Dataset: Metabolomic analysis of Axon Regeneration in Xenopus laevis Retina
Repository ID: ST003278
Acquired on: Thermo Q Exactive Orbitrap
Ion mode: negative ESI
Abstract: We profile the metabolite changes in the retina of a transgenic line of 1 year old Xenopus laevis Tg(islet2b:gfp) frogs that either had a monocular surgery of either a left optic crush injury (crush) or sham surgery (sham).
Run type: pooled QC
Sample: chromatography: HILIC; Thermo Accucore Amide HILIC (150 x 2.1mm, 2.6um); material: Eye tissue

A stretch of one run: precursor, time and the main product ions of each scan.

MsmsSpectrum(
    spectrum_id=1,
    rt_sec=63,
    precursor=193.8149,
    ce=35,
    masses=[193.815,158.846],
    heights=[51,100]
)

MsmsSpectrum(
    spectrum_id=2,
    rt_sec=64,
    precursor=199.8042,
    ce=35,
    masses=[199.804,164.835,162.838],
    heights=[100,85,90]
)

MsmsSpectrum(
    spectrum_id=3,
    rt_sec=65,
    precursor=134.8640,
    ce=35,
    masses=[134.864,115.989,115.878,99.098,91.875,81.006,80.964],
    heights=[100,1,1,1,1,1,1]
)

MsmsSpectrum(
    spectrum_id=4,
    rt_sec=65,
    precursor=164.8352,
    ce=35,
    masses=[164.835,131.150,121.028,121.010,103.903,90.999,90.003,80.964,69.906,63.005,62.008,61.010,56.921],
    heights=[100,1,2,6,1,37,2,4,1,46,3,1,1]
)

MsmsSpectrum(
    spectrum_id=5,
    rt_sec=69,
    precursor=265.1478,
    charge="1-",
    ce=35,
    masses=[265.148,96.959],
    heights=[70,100]
)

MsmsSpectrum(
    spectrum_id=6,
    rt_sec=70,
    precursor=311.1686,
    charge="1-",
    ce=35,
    masses=[311.168,265.147,230.957,230.025,216.009,197.027,195.971,183.011,158.956,96.959,91.876,82.960,80.964,79.956],
    heights=[100,1,1,2,2,3,1,21,1,2,1,1,1,1]
)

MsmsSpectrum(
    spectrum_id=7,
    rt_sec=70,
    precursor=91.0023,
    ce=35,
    masses=[81.024,63.999,62.046,54.947],
    heights=[90,82,100,78]
)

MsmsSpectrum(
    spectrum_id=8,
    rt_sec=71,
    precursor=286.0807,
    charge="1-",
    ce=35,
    masses=[112.984,68.994],
    heights=[100,51]
)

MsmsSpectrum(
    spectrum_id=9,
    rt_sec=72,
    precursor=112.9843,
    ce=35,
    masses=[112.984,68.994],
    heights=[6,100]
)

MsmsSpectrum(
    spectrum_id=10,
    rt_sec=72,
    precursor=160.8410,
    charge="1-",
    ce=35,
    masses=[160.841,87.080,80.964,68.994,62.037,61.987],
    heights=[100,1,2,1,1,1]
)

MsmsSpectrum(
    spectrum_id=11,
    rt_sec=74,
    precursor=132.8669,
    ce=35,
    masses=[132.867],
    heights=[100]
)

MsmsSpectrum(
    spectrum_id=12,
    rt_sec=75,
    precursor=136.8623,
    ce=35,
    masses=[136.862,114.950,105.085,97.891,93.969,81.005,71.982,69.925,62.017,62.013,62.009,55.015,54.948,50.903],
    heights=[100,1,1,1,1,1,1,1,1,1,1,1,1,1]
)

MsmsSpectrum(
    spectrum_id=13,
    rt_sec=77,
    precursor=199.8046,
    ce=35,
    masses=[199.804,164.835,162.838],
    heights=[100,80,88]
)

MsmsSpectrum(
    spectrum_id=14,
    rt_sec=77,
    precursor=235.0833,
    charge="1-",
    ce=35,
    masses=[61.987],
    heights=[100]
)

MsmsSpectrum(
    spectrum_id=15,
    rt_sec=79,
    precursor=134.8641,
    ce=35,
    masses=[134.864,61.987],
    heights=[100,1]
)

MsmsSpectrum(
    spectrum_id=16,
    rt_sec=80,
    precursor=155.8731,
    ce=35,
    masses=[155.873,57.974],
    heights=[84,100]
)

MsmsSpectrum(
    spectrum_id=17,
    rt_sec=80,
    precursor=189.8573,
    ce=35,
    masses=[189.857,161.875,144.864,143.864,102.947,61.987],
    heights=[6,28,3,100,3,21]
)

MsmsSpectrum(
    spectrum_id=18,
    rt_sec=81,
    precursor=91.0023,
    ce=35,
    masses=[87.722,87.712,85.620,81.501,76.023,67.619,64.797,63.652,63.176,62.394,51.863,50.725],
    heights=[56,100,52,55,43,40,48,45,47,42,44,45]
)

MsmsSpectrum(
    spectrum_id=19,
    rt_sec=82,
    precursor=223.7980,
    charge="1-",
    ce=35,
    masses=[223.798,178.833,125.899,123.901],
    heights=[47,5,81,100]
)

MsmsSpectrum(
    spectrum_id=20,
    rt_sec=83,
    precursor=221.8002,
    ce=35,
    masses=[221.800,176.836,123.901],
    heights=[30,5,100]
)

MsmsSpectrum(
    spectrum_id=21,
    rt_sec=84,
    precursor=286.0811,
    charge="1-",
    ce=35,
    masses=[112.984,68.994],
    heights=[100,61]
)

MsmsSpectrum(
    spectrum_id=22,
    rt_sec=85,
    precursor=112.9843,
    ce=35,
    masses=[112.984,68.994],
    heights=[7,100]
)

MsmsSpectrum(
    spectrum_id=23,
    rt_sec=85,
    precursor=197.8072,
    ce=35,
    masses=[197.807,162.838,160.841],
    heights=[77,100,36]
)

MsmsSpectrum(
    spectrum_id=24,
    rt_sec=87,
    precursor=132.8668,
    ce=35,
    masses=[132.867],
    heights=[100]
)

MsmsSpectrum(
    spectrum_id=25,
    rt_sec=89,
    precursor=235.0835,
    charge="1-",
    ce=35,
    masses=[61.987],
    heights=[100]
)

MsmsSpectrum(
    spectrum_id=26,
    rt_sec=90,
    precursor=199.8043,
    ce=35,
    masses=[199.804,164.835,163.838,162.838],
    heights=[100,80,2,88]
)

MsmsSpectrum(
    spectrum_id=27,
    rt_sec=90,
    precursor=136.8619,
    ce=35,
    masses=[136.862,119.157,110.877,110.040,107.045,93.044,91.876,62.035,53.026],
    heights=[100,1,1,1,1,1,1,1,1]
)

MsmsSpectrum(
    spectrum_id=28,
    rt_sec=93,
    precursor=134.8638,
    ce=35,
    masses=[134.864,131.137,119.832,111.914,107.996,91.875,81.036,77.015,62.070,61.987,61.905,54.938],
    heights=[100,1,1,1,1,1,1,1,1,1,1,1]
)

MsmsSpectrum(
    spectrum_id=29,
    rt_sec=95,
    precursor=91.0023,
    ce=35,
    masses=[81.048,69.983,59.984,55.072,53.045],
    heights=[100,69,84,78,73]
)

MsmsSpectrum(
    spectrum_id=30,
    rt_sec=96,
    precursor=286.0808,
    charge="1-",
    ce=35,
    masses=[112.984,68.994],
    heights=[64,100]
)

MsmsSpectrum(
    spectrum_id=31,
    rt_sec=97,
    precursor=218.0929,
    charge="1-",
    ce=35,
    masses=[173.090,172.087,160.841,156.056],
    heights=[7,100,13,38]
)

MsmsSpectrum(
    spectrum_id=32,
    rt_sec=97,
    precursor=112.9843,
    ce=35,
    masses=[112.984,68.994],
    heights=[6,100]
)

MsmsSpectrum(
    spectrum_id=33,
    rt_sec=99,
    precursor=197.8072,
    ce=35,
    masses=[197.807,163.839,162.838,160.841],
    heights=[78,2,100,36]
)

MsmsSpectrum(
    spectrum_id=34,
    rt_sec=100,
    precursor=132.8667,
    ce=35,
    masses=[132.867,91.876],
    heights=[100,1]
)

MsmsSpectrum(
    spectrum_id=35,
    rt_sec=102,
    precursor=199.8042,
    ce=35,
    masses=[199.804,164.835,163.839,162.838],
    heights=[100,91,2,99]
)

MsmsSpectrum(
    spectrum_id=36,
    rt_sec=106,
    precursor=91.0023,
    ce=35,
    masses=[76.092,73.989,62.045,62.016,59.984],
    heights=[60,67,75,58,100]
)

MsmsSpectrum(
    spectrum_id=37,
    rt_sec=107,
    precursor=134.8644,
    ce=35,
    masses=[134.864,89.023],
    heights=[100,1]
)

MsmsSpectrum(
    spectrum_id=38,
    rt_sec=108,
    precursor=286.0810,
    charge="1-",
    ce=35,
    masses=[112.984,68.994],
    heights=[100,88]
)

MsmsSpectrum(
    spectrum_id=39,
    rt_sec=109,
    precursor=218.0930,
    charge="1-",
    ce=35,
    masses=[173.090,172.087,160.841,156.056,91.875],
    heights=[8,100,9,21,3]
)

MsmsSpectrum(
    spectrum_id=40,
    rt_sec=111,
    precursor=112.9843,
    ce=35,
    masses=[112.984,68.994],
    heights=[7,100]
)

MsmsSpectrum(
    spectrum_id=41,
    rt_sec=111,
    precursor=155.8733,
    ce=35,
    masses=[155.873,57.974],
    heights=[100,87]
)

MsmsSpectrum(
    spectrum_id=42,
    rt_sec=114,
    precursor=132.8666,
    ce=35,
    masses=[132.867],
    heights=[100]
)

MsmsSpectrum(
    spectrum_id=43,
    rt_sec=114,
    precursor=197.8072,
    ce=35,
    masses=[197.807,162.838,160.841],
    heights=[70,100,34]
)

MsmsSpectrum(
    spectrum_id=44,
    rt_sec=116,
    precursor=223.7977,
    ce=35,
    masses=[223.798,178.833,125.899,123.901],
    heights=[66,3,81,100]
)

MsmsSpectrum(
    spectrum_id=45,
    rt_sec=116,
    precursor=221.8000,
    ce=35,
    masses=[221.800,176.836,123.901],
    heights=[28,2,100]
)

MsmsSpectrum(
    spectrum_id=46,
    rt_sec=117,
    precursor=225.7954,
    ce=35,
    masses=[225.795,127.896,125.899,123.901],
    heights=[32,30,100,30]
)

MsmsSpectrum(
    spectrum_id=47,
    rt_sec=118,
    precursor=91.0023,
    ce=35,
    masses=[87.721,87.719,84.637,79.888,64.749,62.641,59.664,54.914,54.616,53.338,53.027],
    heights=[69,100,49,46,46,44,49,46,44,40,43]
)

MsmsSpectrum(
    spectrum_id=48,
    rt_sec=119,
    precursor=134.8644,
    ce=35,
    masses=[134.864,61.987],
    heights=[100,2]
)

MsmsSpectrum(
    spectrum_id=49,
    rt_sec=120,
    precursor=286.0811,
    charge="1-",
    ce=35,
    masses=[112.984,68.994],
    heights=[100,91]
)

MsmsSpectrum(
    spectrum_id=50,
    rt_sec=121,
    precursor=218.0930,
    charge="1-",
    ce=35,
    masses=[173.090,172.087,160.841,156.056],
    heights=[8,100,3,23]
)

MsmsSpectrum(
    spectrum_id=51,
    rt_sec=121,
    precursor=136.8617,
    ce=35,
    masses=[136.862,94.017,93.033,92.919,61.946,54.951],
    heights=[100,1,1,1,1,1]
)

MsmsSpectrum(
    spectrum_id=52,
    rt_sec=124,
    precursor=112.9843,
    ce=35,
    masses=[112.984,68.994],
    heights=[6,100]
)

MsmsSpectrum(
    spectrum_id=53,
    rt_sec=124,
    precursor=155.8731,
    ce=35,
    masses=[155.873,91.876,57.974],
    heights=[100,2,90]
)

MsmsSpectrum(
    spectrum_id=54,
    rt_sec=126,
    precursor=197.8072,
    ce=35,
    masses=[197.807,162.838,160.841],
    heights=[66,100,34]
)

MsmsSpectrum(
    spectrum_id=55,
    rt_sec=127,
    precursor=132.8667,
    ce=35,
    masses=[132.867],
    heights=[100]
)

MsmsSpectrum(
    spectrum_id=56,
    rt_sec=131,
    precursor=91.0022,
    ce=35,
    masses=[87.722,78.818,75.845,72.781,70.753,70.696,70.617,65.978,64.798,59.984,54.962],
    heights=[98,68,83,73,86,71,88,71,100,74,88]
)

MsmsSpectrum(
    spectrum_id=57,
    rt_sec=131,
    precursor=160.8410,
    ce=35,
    masses=[160.841,132.980,114.080,110.151,91.877,91.875,76.981,72.980,59.970],
    heights=[100,3,2,2,2,2,2,1,2]
)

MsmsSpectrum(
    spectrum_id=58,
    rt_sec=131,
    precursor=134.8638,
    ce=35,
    masses=[134.864,89.023,87.715,61.987],
    heights=[100,1,1,1]
)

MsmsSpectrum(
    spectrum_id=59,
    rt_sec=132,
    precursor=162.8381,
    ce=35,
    masses=[162.838,118.991,101.138,91.875,66.008,62.943,62.075,62.032],
    heights=[100,59,3,6,2,2,2,2]
)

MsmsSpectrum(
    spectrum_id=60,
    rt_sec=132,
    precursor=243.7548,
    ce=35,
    masses=[243.755,164.835,162.838],
    heights=[27,34,100]
)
